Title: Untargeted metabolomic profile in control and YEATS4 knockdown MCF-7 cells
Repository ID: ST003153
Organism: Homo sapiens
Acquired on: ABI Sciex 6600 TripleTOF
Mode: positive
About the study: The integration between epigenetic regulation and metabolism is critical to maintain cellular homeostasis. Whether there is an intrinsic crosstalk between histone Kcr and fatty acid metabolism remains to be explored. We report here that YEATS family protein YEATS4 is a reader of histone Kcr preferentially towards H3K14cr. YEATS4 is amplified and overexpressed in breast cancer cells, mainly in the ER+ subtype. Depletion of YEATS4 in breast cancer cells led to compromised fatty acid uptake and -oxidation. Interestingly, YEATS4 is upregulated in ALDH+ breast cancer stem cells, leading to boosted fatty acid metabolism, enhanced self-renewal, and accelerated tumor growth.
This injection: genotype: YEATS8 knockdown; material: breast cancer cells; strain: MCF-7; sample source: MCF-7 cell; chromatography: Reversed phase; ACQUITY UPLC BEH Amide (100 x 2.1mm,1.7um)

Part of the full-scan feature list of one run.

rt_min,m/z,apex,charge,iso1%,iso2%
7.20,920.734,3.0e3,3,101,-
7.20,991.930,2.9e3,2,130,-
7.20,451.184,2.8e3,-,-,-
7.20,989.805,2.8e3,2,124,-
7.20,163.065,2.2e3,-,-,-
7.20,559.034,2.1e3,-,-,-
7.20,1136.918,2.0e3,1,94,-
7.20,1137.342,2.0e3,-,-,-
7.20,1136.630,1.9e3,-,-,-
7.20,1136.777,1.8e3,-,-,-
7.20,1151.098,1.8e3,2,130,-
7.20,1137.203,1.8e3,1,63,-
7.20,880.272,1.8e3,-,-,-
7.20,783.443,1.7e3,3,131,-
7.20,305.013,1.7e3,-,-,-
7.20,1171.632,1.6e3,-,-,-
7.20,990.552,1.6e3,-,-,-
7.20,1137.060,1.5e3,1,88,-
7.20,882.052,1.5e3,-,-,-
7.21,248.044,8.2e3,-,-,-
7.21,992.056,4.7e3,2,68,-
7.21,180.092,4.2e3,-,-,-
7.21,920.845,3.3e3,-,-,-
7.21,1035.822,2.9e3,-,-,-
7.21,145.054,2.7e3,-,-,-
7.21,920.620,2.3e3,3,133,-
7.21,1137.773,2.3e3,-,-,-
7.21,259.123,2.2e3,-,-,-
7.21,921.178,2.0e3,-,-,-
7.21,1035.703,2.0e3,2,102,-
7.21,417.178,1.9e3,-,-,-
7.21,252.116,1.6e3,-,-,-
7.21,991.806,1.5e3,-,-,-
7.22,374.171,1.3e4,-,-,-
7.22,72.082,7.7e3,-,-,-
7.22,360.154,5.4e3,-,-,-
7.22,1035.951,3.0e3,-,-,-
7.22,679.157,2.9e3,1,31,-
7.22,584.111,2.8e3,-,-,-
7.22,493.129,2.1e3,-,-,-
